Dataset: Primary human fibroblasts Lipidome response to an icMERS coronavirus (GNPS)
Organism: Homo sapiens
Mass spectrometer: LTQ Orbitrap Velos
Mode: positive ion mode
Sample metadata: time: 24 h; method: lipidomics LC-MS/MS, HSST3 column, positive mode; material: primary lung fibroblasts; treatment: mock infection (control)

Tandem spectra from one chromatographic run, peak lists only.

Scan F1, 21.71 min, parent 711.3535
(103.039;24)
(133.086;31)
(140.143;21)
(168.138;24)
(184.072;62)
(255.231;70)
(283.264;31)
(369.181;80)
(443.240;32)
(597.236;112)
(653.299;1000)
(678.408;178)
(711.344;695)

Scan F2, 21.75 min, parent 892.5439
(229.112;214)
(270.066;91)
(271.099;1000)
(283.348;81)
(309.339;87)
(385.340;155)
(457.401;134)
(544.501;189)
(571.514;87)
(679.531;506)
(707.797;96)
(843.542;468)
(874.785;108)
(875.784;211)

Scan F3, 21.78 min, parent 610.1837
(149.045;165)
(167.055;47)
(184.073;43)
(221.084;249)
(239.094;165)
(266.998;35)
(281.051;125)
(285.009;278)
(299.061;220)
(344.976;40)
(355.069;1000)
(400.984;103)
(415.036;98)
(418.994;71)

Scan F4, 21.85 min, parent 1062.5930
(473.419;92)
(498.191;112)
(613.484;122)
(777.730;83)
(873.797;82)
(879.042;76)
(913.691;78)
(939.641;78)
(945.677;83)
(999.664;198)
(1002.771;234)
(1004.707;122)
(1044.548;125)
(1045.670;1000)

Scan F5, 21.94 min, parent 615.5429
(364.391;36)
(460.464;60)
(476.487;368)
(502.565;115)
(503.473;1000)
(504.182;44)
(598.565;26)
(607.051;31)

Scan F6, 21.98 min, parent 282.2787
(83.094;33)
(95.089;59)
(111.087;38)
(112.150;32)
(165.159;30)
(208.175;36)
(211.207;120)
(212.169;36)
(236.217;58)
(240.195;65)
(247.302;116)
(252.238;565)
(264.269;1000)
(265.293;472)

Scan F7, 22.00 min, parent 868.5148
(123.117;240)
(159.065;57)
(166.159;90)
(202.107;130)
(216.122;1000)
(242.138;55)
(298.201;165)
(324.216;136)
(371.217;769)
(397.232;47)
(453.295;142)
(499.300;104)
(654.393;127)
(868.514;344)

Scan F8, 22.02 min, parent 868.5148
(202.130;70)
(216.063;337)
(298.253;193)
(324.190;105)
(371.236;1000)
(453.343;471)
(499.357;372)
(571.357;205)
(581.531;371)
(654.450;593)
(683.753;68)
(699.491;68)
(736.500;195)
(821.598;376)

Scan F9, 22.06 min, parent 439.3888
(289.254;45)
(293.208;43)
(317.225;69)
(325.284;42)
(339.263;65)
(351.328;202)
(365.329;83)
(379.304;178)
(381.315;117)
(383.252;278)
(403.400;107)
(421.329;1000)
(422.465;341)
(430.113;43)

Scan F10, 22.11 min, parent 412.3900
(269.151;174)
(290.339;46)
(309.374;42)
(348.398;677)
(349.433;273)
(352.326;140)
(366.395;146)
(367.422;56)
(370.213;51)
(376.390;62)
(377.343;93)
(393.779;169)
(394.438;453)
(395.352;1000)

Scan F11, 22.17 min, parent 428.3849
(204.160;88)
(209.087;105)
(269.323;119)
(270.307;171)
(285.231;89)
(318.951;1000)
(341.092;405)
(365.410;151)
(368.317;122)
(383.421;204)
(392.449;94)
(396.347;99)
(410.407;621)
(411.325;682)

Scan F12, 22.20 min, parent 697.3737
(103.039;61)
(184.073;46)
(255.231;130)
(256.235;108)
(269.246;48)
(369.182;428)
(433.152;114)
(527.196;35)
(577.515;40)
(583.256;163)
(611.324;573)
(612.333;40)
(621.309;46)
(639.320;1000)

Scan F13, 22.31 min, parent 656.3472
(103.039;240)
(133.086;112)
(147.065;22)
(199.132;22)
(255.231;1000)
(269.247;606)
(527.371;20)
(541.371;23)
(600.247;49)

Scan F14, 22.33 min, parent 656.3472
(255.250;469)
(269.265;142)
(515.503;31)
(581.506;67)
(596.683;29)
(597.512;37)
(598.644;40)
(599.489;47)
(600.443;106)
(611.540;40)
(624.683;34)
(637.652;31)
(638.722;195)
(639.555;1000)

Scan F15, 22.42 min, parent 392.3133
(192.089;49)
(220.137;98)
(221.146;165)
(222.151;75)
(233.242;51)
(238.162;41)
(250.175;370)
(261.156;61)
(262.150;790)
(264.163;44)
(276.297;61)
(347.335;89)
(374.306;1000)
(375.272;155)

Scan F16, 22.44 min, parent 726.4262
(120.966;155)
(133.085;147)
(184.073;1000)
(185.076;145)
(215.127;173)
(255.231;503)
(309.277;254)
(357.146;471)
(369.181;348)
(542.490;346)
(583.254;241)
(611.322;534)
(639.320;815)
(726.429;328)

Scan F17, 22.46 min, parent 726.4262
(525.720;26)
(611.407;29)
(627.628;98)
(628.633;35)
(639.396;1000)
(640.374;33)
(641.296;43)
(651.989;26)
(666.690;87)
(667.650;68)
(707.690;48)
(708.623;78)
(709.560;103)
(717.762;31)

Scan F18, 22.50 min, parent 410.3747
(280.224;144)
(350.411;78)
(351.383;81)
(352.328;941)
(354.207;78)
(364.416;67)
(365.409;80)
(368.237;66)
(369.152;228)
(374.361;150)
(378.368;66)
(391.430;239)
(392.350;1000)
(393.312;331)

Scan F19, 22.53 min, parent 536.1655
(116.107;99)
(149.045;487)
(167.055;147)
(221.084;88)
(223.063;90)
(225.043;37)
(239.094;54)
(281.051;555)
(299.061;1000)
(326.965;48)
(341.017;76)
(344.976;206)
(359.028;154)
(415.036;442)

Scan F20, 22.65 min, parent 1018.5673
(283.263;596)
(415.324;63)
(493.378;114)
(549.381;145)
(763.440;85)
(777.515;181)
(778.132;61)
(833.518;310)
(846.560;51)
(933.621;118)
(974.680;59)
(983.862;98)
(1000.946;312)
(1001.762;1000)

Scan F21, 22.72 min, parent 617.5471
(140.143;140)
(141.146;120)
(142.150;28)
(149.023;13)
(393.307;24)
(461.414;20)
(462.416;40)
(463.420;29)
(477.406;45)
(478.410;52)
(503.418;26)
(504.419;84)
(505.421;81)
(617.545;1000)

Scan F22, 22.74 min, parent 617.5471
(461.542;57)
(462.507;59)
(476.580;42)
(477.506;218)
(478.504;295)
(503.504;184)
(504.535;776)
(505.521;1000)
(557.590;32)
(581.510;619)
(599.510;100)
(600.510;32)
(602.653;34)
(608.800;75)

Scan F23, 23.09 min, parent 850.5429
(123.117;85)
(166.159;102)
(202.107;65)
(284.185;120)
(285.180;160)
(367.258;63)
(485.285;85)
(567.362;145)
(568.358;41)
(650.435;35)
(763.460;44)
(768.462;765)
(794.476;33)
(850.540;1000)

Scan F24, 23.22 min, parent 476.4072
(209.109;48)
(235.126;35)
(321.276;87)
(333.084;26)
(363.263;48)
(364.305;1000)
(365.261;91)
(420.276;106)
(433.271;22)
(458.396;126)
(459.341;160)
(467.765;33)

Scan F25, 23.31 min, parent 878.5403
(104.939;292)
(133.085;323)
(145.105;234)
(182.231;227)
(184.073;1000)
(246.754;247)
(426.304;224)
(445.485;265)
(459.057;213)
(550.144;222)
(662.915;219)
(741.890;232)
(791.458;840)
(859.121;254)

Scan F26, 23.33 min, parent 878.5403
(459.446;109)
(679.662;151)
(680.660;104)
(778.953;105)
(791.633;636)
(793.500;186)
(804.576;87)
(809.864;92)
(815.570;88)
(819.830;94)
(842.597;179)
(846.793;134)
(860.769;291)
(861.709;1000)

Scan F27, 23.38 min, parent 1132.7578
(99.044;33)
(111.044;59)
(133.086;116)
(155.071;36)
(171.137;506)
(199.168;106)
(227.200;519)
(309.278;1000)
(656.530;22)

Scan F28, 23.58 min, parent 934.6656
(283.273;500)
(327.374;34)
(415.439;65)
(635.486;33)
(873.779;20)
(916.154;24)
(917.105;110)
(917.805;1000)

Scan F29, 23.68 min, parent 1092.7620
(309.304;617)
(310.217;23)
(335.388;41)
(353.283;84)
(397.402;35)
(441.410;57)
(485.503;36)
(617.352;21)
(767.689;50)
(793.747;21)
(987.935;29)
(1031.976;21)
(1074.993;120)
(1075.905;1000)

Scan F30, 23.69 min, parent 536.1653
(104.107;155)
(149.045;614)
(167.055;183)
(184.073;363)
(221.084;110)
(223.063;71)
(225.043;92)
(239.094;67)
(281.051;580)
(299.061;1000)
(326.965;75)
(344.976;319)
(359.028;127)
(415.036;129)

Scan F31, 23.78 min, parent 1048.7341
(309.275;464)
(335.331;30)
(353.324;71)
(397.357;22)
(441.333;65)
(485.388;29)
(529.350;22)
(723.519;40)
(943.856;23)
(988.010;20)
(1031.791;1000)
(1032.529;23)

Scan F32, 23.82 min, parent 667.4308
(102.091;1000)
(123.117;297)
(128.107;83)
(166.159;114)
(184.073;229)
(184.169;186)
(202.107;304)
(284.185;149)
(285.181;151)
(324.217;96)
(375.767;82)
(385.268;124)
(427.194;81)
(485.286;175)

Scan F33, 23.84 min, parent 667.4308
(385.313;97)
(467.454;87)
(476.448;248)
(517.483;1000)
(591.689;98)
(607.468;91)
(609.550;317)
(618.016;292)
(632.678;140)
(635.535;129)
(649.488;569)
(650.599;312)
(656.811;129)
(659.341;69)

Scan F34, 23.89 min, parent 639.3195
(369.225;115)
(433.178;38)
(583.369;295)
(611.387;1000)
(612.081;54)
(621.397;55)

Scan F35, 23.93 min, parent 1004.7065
(309.278;504)
(335.290;31)
(353.301;73)
(397.255;26)
(441.324;61)
(485.394;30)
(679.503;36)
(899.752;22)
(943.820;31)
(987.197;113)
(987.826;1000)

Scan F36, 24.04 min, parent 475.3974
(209.206;38)
(321.320;244)
(363.333;1000)
(364.292;51)
(401.364;20)
(403.408;88)
(419.251;480)
(457.434;88)
(460.444;209)

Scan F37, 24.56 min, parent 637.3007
(337.023;62)
(393.086;152)
(469.116;39)
(525.179;362)
(581.241;1000)
(637.304;144)

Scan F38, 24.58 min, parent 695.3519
(102.128;1000)
(115.075;90)
(133.086;132)
(177.112;30)
(184.073;493)
(185.076;67)
(284.263;32)
(307.262;142)
(308.266;130)
(311.293;196)
(369.181;223)
(449.156;27)
(583.227;69)
(639.283;245)

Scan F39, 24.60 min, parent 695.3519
(184.067;148)
(307.278;180)
(311.383;79)
(369.275;89)
(594.549;93)
(621.471;149)
(634.658;111)
(635.653;80)
(639.402;758)
(676.691;111)
(677.584;1000)
(678.545;631)
(686.146;90)
(687.100;428)

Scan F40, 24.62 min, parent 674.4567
(184.043;52)
(527.472;34)
(545.302;510)
(546.039;22)
(583.467;104)
(599.871;35)
(601.340;1000)
(639.523;231)
(655.903;55)
(656.879;170)
(657.513;530)
(658.210;30)
(665.456;47)
(666.117;42)

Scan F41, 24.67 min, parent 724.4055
(625.803;320)
(637.516;232)
(638.614;208)
(647.630;196)
(661.574;221)
(663.611;212)
(666.077;236)
(675.557;862)
(689.603;375)
(690.642;707)
(692.591;400)
(705.758;351)
(706.680;1000)
(707.573;517)

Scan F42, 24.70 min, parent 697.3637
(102.128;325)
(184.073;81)
(283.263;519)
(369.182;75)
(376.257;118)
(525.181;100)
(577.521;67)
(581.241;1000)
(582.242;78)
(599.498;111)
(637.303;955)
(638.303;75)
(639.320;143)
(659.285;363)

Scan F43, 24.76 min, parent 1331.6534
(694.449;487)
(695.203;1000)
(725.123;313)
(806.615;367)
(989.588;513)
(1028.133;428)
(1135.943;337)
(1148.138;436)
(1205.264;335)
(1263.054;279)
(1273.978;883)
(1288.002;414)
(1291.033;401)
(1324.265;417)

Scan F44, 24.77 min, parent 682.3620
(147.117;32)
(184.073;23)
(239.047;29)
(337.023;162)
(393.086;285)
(469.117;84)
(525.179;496)
(581.241;1000)
(637.303;95)

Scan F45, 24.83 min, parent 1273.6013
(469.294;21)
(525.243;134)
(581.312;385)
(637.379;1000)
(638.257;25)

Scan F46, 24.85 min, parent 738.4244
(283.355;306)
(412.417;139)
(637.413;1000)
(659.496;325)
(678.502;261)
(679.573;205)
(689.105;137)
(693.663;300)
(697.367;180)
(706.644;137)
(719.837;215)
(720.543;980)
(721.526;736)
(729.976;157)

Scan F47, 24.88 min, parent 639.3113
(337.023;27)
(338.027;29)
(339.028;24)
(393.086;44)
(394.089;82)
(395.091;69)
(471.123;25)
(525.173;25)
(526.183;141)
(527.185;290)
(582.245;224)
(583.248;1000)
(639.311;169)

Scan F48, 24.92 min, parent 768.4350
(184.051;147)
(627.591;564)
(637.406;291)
(659.519;214)
(660.411;164)
(705.768;241)
(709.571;156)
(733.557;733)
(736.658;186)
(750.543;872)
(751.562;1000)
(757.925;162)
(760.034;312)
(760.737;145)

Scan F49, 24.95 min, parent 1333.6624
(495.678;507)
(913.834;496)
(945.877;773)
(1047.791;612)
(1070.201;542)
(1150.484;709)
(1165.296;562)
(1227.936;550)
(1259.694;1000)
(1274.159;953)
(1275.484;590)
(1293.970;781)
(1314.694;538)
(1315.467;740)

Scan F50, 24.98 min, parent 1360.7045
(931.812;506)
(994.476;874)
(1005.157;522)
(1042.863;784)
(1078.643;402)
(1085.754;315)
(1087.492;274)
(1116.989;1000)
(1175.809;285)
(1202.106;648)
(1216.653;304)
(1290.828;708)
(1307.489;543)
(1326.288;526)

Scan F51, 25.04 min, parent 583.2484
(147.117;152)
(239.047;122)
(337.024;570)
(338.027;436)
(339.028;149)
(393.086;501)
(394.090;630)
(395.091;225)
(470.121;306)
(471.123;123)
(525.180;156)
(526.183;1000)
(527.186;491)
(583.249;567)

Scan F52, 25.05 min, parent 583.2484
(469.441;21)
(470.444;51)
(525.749;356)
(526.409;1000)
(527.146;366)

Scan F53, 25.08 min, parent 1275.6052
(470.340;22)
(525.310;101)
(526.363;247)
(527.260;22)
(581.336;141)
(582.277;391)
(583.363;120)
(637.410;796)
(638.418;1000)
(639.442;543)

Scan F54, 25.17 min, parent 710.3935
(283.295;209)
(525.604;23)
(637.498;179)
(675.432;56)
(679.948;23)
(691.807;42)
(693.008;151)
(693.636;1000)
(701.315;53)

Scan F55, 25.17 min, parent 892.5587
(256.263;167)
(337.024;23)
(393.085;80)
(525.178;233)
(581.241;1000)
(637.303;270)

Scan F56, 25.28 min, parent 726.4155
(369.227;368)
(370.284;195)
(627.675;301)
(628.671;332)
(637.330;595)
(666.738;426)
(667.642;277)
(677.659;1000)
(692.667;848)
(694.673;519)
(699.384;504)
(707.929;183)
(708.680;671)
(709.577;488)

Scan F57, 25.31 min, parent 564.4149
(424.389;23)
(462.445;23)
(480.424;1000)
(481.432;153)
(505.431;44)
(508.448;443)
(509.402;71)
(546.530;116)
(547.445;113)

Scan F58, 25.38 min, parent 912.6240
(227.202;820)
(227.990;39)
(309.303;245)
(359.412;43)
(431.308;33)
(475.369;38)
(485.390;27)
(487.476;54)
(531.526;49)
(894.790;105)
(895.740;1000)
(896.363;48)

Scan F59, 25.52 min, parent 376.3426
(83.068;109)
(95.086;60)
(99.094;47)
(111.109;28)
(113.065;283)
(125.150;40)
(127.171;27)
(131.039;1000)
(167.210;22)
(293.359;32)
(316.267;22)
(320.274;27)
(358.344;170)
(359.291;68)

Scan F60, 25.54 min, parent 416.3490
(171.187;61)
(283.326;106)
(315.392;136)
(331.302;66)
(353.394;80)
(360.230;97)
(361.255;91)
(370.447;122)
(381.340;418)
(385.452;148)
(397.289;71)
(398.393;588)
(399.340;1000)
(400.163;67)

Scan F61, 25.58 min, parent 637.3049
(337.023;65)
(393.086;153)
(469.117;41)
(525.179;373)
(581.241;1000)
(637.304;147)

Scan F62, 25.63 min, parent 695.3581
(184.091;190)
(309.342;126)
(607.302;110)
(635.420;574)
(636.492;80)
(637.546;131)
(639.505;111)
(659.675;86)
(663.617;133)
(676.666;321)
(677.556;1000)
(678.610;410)
(686.356;92)
(687.116;358)

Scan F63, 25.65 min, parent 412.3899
(238.300;226)
(239.195;67)
(268.309;62)
(269.278;61)
(349.395;57)
(356.242;54)
(366.423;119)
(369.305;65)
(375.420;75)
(376.426;91)
(377.401;69)
(393.412;274)
(394.437;1000)
(395.366;367)

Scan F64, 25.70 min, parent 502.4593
(140.113;55)
(251.227;33)
(363.371;427)
(389.449;75)
(390.395;1000)
(391.199;24)
(484.483;28)
(485.426;52)

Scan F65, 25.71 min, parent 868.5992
(99.044;24)
(111.044;33)
(133.086;20)
(155.070;24)
(171.138;980)
(199.169;111)
(227.200;1000)
(309.278;105)

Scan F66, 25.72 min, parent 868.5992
(199.134;54)
(227.193;1000)
(227.933;21)
(309.373;141)
(431.326;40)
(475.451;33)
(487.469;39)
(661.825;22)
(683.826;54)
(851.656;954)

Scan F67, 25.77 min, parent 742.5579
(90.063;26)
(117.054;21)
(133.086;113)
(134.089;42)
(184.073;24)
(283.263;72)
(309.278;834)
(310.281;1000)
(311.284;571)

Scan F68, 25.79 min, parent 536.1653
(149.045;508)
(167.055;156)
(221.084;110)
(223.063;98)
(225.043;34)
(239.094;62)
(281.051;617)
(299.061;1000)
(326.965;45)
(341.017;76)
(344.976;217)
(359.028;162)
(415.036;466)
(503.106;34)

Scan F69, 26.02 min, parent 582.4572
(133.086;54)
(283.263;1000)
(337.023;35)
(393.086;39)
(394.089;40)
(470.120;27)
(525.179;32)
(526.183;153)
(539.240;26)

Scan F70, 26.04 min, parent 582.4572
(283.278;192)
(525.282;87)
(526.260;435)
(527.240;43)
(539.412;22)
(565.456;1000)

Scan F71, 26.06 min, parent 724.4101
(99.044;39)
(103.039;302)
(111.044;41)
(133.085;82)
(146.981;72)
(155.070;47)
(184.073;189)
(241.215;46)
(283.263;1000)
(297.278;490)
(309.280;47)
(526.292;58)
(541.385;144)
(665.379;49)

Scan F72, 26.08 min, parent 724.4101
(283.305;316)
(297.272;71)
(309.298;80)
(626.545;85)
(662.988;59)
(663.766;55)
(664.552;72)
(665.483;203)
(666.514;103)
(675.421;74)
(689.561;61)
(705.803;95)
(706.563;422)
(707.556;1000)

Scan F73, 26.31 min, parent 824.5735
(171.095;193)
(199.098;46)
(227.161;1000)
(309.268;70)
(431.323;56)
(475.444;33)
(487.409;60)
(526.457;41)
(531.535;26)
(568.380;26)
(639.735;30)
(765.673;43)
(806.619;76)
(807.643;720)

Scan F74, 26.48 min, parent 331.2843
(149.127;20)
(195.153;26)
(205.186;25)
(229.154;21)
(247.141;34)
(313.289;1000)
(314.246;146)

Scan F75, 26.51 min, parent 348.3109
(123.016;68)
(133.014;244)
(134.101;72)
(151.047;856)
(152.083;479)
(177.135;88)
(180.135;111)
(222.225;104)
(236.179;100)
(286.318;234)
(290.259;98)
(313.168;188)
(330.303;739)
(331.228;1000)

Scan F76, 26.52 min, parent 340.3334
(95.085;49)
(97.101;32)
(109.101;56)
(111.117;25)
(123.117;33)
(211.205;21)
(266.284;55)
(267.268;1000)
(280.263;32)
(280.299;220)
(295.299;51)
(298.310;336)
(312.325;563)
(322.308;72)

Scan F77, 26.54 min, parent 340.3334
(267.314;821)
(280.344;323)
(281.328;25)
(283.294;27)
(295.361;47)
(305.334;33)
(308.333;28)
(312.374;1000)
(322.336;847)
(323.255;156)
(325.086;29)

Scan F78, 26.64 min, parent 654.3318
(283.340;48)
(309.337;105)
(310.313;137)
(311.326;57)
(486.558;30)
(501.509;33)
(542.550;109)
(598.407;31)
(635.783;37)
(636.667;439)
(637.542;1000)
(638.359;33)

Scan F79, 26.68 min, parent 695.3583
(184.145;196)
(571.636;176)
(597.422;342)
(608.581;161)
(619.618;159)
(621.520;365)
(635.637;376)
(637.633;210)
(639.471;214)
(662.943;209)
(676.689;347)
(677.567;1000)
(678.655;490)
(686.325;183)

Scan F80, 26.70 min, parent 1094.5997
(341.243;171)
(493.326;576)
(569.451;59)
(609.433;30)
(625.481;697)
(776.571;24)
(777.542;1000)
(838.500;22)
(909.675;630)
(910.408;73)
(1076.326;25)
(1077.352;103)

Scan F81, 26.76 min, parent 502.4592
(140.094;53)
(251.240;26)
(363.353;435)
(389.397;84)
(390.363;1000)
(391.277;42)
(484.405;89)
(485.385;146)

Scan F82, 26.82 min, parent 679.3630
(184.049;1000)
(185.053;80)
(309.294;334)
(567.571;134)
(574.649;65)
(591.586;70)
(605.570;129)
(619.574;124)
(621.393;216)
(623.503;150)
(647.532;131)
(660.604;200)
(661.574;942)
(662.635;575)

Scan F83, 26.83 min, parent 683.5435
(102.128;59)
(181.026;75)
(259.108;41)
(283.108;52)
(313.119;138)
(339.170;22)
(369.182;736)
(371.262;27)
(543.188;145)
(571.220;267)
(599.252;228)
(627.283;1000)
(655.315;120)

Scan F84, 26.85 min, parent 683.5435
(283.296;43)
(341.124;63)
(355.117;111)
(369.248;82)
(429.148;604)
(571.339;64)
(607.646;39)
(627.400;1000)
(628.427;231)
(647.505;41)
(655.434;28)
(656.605;22)
(665.674;58)
(666.499;37)

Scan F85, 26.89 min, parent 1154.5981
(571.587;368)
(657.522;1000)
(856.835;346)
(949.737;363)
(968.365;531)
(1015.947;364)
(1067.860;871)
(1069.730;411)
(1073.965;412)
(1080.671;578)
(1094.678;450)
(1136.909;506)
(1137.825;764)
(1146.259;478)

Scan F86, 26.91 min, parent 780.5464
(171.087;319)
(199.184;34)
(227.170;1000)
(228.000;30)
(309.374;31)
(431.344;34)
(487.437;39)
(721.626;64)
(762.579;64)
(763.636;686)

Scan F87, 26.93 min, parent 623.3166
(434.157;7)
(566.250;46)
(567.253;101)
(623.315;1000)

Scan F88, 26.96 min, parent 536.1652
(147.066;31)
(149.045;627)
(167.055;188)
(221.084;110)
(223.063;84)
(225.042;75)
(239.094;67)
(281.051;569)
(299.061;1000)
(326.965;76)
(341.017;74)
(344.976;332)
(359.028;131)
(415.036;193)

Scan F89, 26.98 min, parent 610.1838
(133.086;53)
(149.045;118)
(221.084;204)
(239.094;126)
(281.051;108)
(283.262;43)
(285.009;140)
(299.061;175)
(309.278;405)
(310.282;657)
(355.069;1000)
(400.984;74)
(415.036;101)
(418.995;46)

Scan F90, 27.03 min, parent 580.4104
(376.334;24)
(478.398;25)
(496.400;1000)
(497.056;53)
(524.437;215)
(525.270;128)
(562.530;39)

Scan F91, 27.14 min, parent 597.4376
(503.427;37)
(523.379;24)
(537.559;40)
(539.508;40)
(541.257;79)
(561.584;21)
(565.531;31)
(579.605;238)
(580.463;1000)
(581.219;73)
(588.786;23)
